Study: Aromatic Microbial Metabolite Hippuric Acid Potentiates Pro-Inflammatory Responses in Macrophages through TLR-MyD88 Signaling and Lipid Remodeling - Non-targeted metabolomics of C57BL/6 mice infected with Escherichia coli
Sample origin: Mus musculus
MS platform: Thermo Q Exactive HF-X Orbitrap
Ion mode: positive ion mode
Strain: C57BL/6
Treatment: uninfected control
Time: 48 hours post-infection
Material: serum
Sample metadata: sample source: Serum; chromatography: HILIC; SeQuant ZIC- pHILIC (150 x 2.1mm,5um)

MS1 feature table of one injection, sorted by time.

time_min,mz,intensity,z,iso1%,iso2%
1.41,266.187,1.3e6,-,-,-
1.41,372.221,1.3e6,2,49,-
1.41,225.113,1.1e6,-,-,-
1.41,309.207,1.0e6,-,-,-
1.41,251.047,9.8e5,-,-,-
1.41,297.083,9.6e5,-,-,-
1.41,526.363,9.0e5,-,-,-
1.41,263.165,7.4e5,-,-,-
1.41,427.253,7.3e5,-,-,-
1.41,269.248,5.2e5,-,-,-
1.41,379.285,5.0e5,-,-,-
1.41,193.159,5.0e5,-,-,-
1.41,236.165,4.4e5,-,-,-
1.41,165.164,4.3e5,-,-,-
1.41,355.071,4.3e5,-,-,-
1.41,311.259,4.2e5,-,-,-
1.43,451.319,4.5e6,1,25,-
1.43,322.213,1.4e6,2,48,-
1.43,225.149,1.1e6,-,-,-
1.43,151.149,7.9e5,-,-,-
1.43,399.252,7.5e5,-,-,-
1.43,414.322,6.4e5,-,-,-
1.43,177.088,6.3e5,-,-,-
1.43,214.144,6.2e5,-,-,-
1.43,317.248,5.7e5,-,-,-
1.43,367.212,5.3e5,-,-,-
1.43,252.160,5.1e5,-,-,-
1.43,309.243,3.4e5,-,-,-
1.43,330.265,3.3e5,-,-,-
1.45,313.144,6.6e6,1,22,-
1.45,263.238,4.3e6,1,16,-
1.45,372.312,3.7e6,1,20,-
1.45,355.285,2.7e6,1,27,-
1.45,223.064,2.3e6,-,-,-
1.45,245.227,1.4e6,-,-,-
1.45,284.295,1.3e6,-,-,-
1.45,265.253,1.2e6,-,-,-
1.45,285.291,1.1e6,-,-,-
1.45,357.301,1.1e6,-,-,-
1.45,135.081,1.1e6,-,-,-
1.45,338.342,1.1e6,-,-,-
1.45,163.076,1.0e6,-,-,-
1.45,437.266,9.6e5,-,-,-
1.45,374.327,8.4e5,-,-,-
1.45,460.255,7.4e5,-,-,-
1.45,326.306,7.2e5,-,-,-
1.45,339.290,6.9e5,-,-,-
1.45,291.196,6.6e5,-,-,-
1.45,315.205,6.6e5,-,-,-
1.45,253.180,6.3e5,-,-,-
1.45,50.476,6.3e5,-,-,-
1.45,84.284,5.7e5,-,-,-
1.45,349.202,5.6e5,-,-,-
1.45,326.270,5.5e5,-,-,-
1.45,464.284,5.1e5,-,-,-
1.45,330.171,4.9e5,-,-,-
1.45,208.134,4.6e5,-,-,-
1.45,92.058,4.6e5,-,-,-
1.45,453.260,4.5e5,-,-,-
1.45,732.556,4.3e5,-,-,-
1.45,227.201,4.2e5,-,-,-
1.45,269.227,4.0e5,-,-,-
1.45,277.181,3.6e5,-,-,-
1.47,415.212,2.2e6,1,29,-
1.47,337.274,1.5e6,-,-,-
1.47,417.337,1.3e6,1,34,-
1.47,235.134,1.2e6,-,-,-
1.47,202.144,1.1e6,-,-,-
1.47,121.065,1.1e6,-,-,-
1.47,387.194,9.6e5,-,-,-
1.47,163.112,9.5e5,-,-,-
1.47,281.139,8.6e5,-,-,-
1.47,199.037,8.5e5,-,-,-
1.47,408.312,7.8e5,-,-,-
1.47,295.191,7.5e5,-,-,-
1.47,283.191,5.5e5,-,-,-
1.47,353.270,5.0e5,-,-,-
1.47,205.087,4.9e5,-,-,-
1.47,197.154,4.5e5,-,-,-
1.47,432.239,4.4e5,-,-,-
1.47,327.254,4.3e5,-,-,-
1.47,151.076,4.3e5,-,-,-
1.47,337.202,4.2e5,-,-,-
1.47,279.196,4.0e5,-,-,-
1.47,373.275,3.9e5,-,-,-
1.47,191.180,3.6e5,-,-,-
1.49,419.776,1.9e6,2,52,-
1.49,485.360,1.9e6,-,-,-
1.49,387.181,1.7e6,1,24,-
1.49,404.208,1.3e6,-,-,-
1.49,361.274,1.3e6,-,-,-
1.49,280.186,1.1e6,3,45,-
1.49,244.155,8.9e5,-,-,-
1.49,223.134,8.8e5,-,-,-
1.49,251.128,7.5e5,-,-,-
1.49,399.326,6.5e5,-,-,-
1.49,325.202,4.7e5,-,-,-
1.49,329.006,4.5e5,-,-,-
1.49,337.238,4.5e5,-,-,-
1.49,298.275,3.9e5,-,-,-
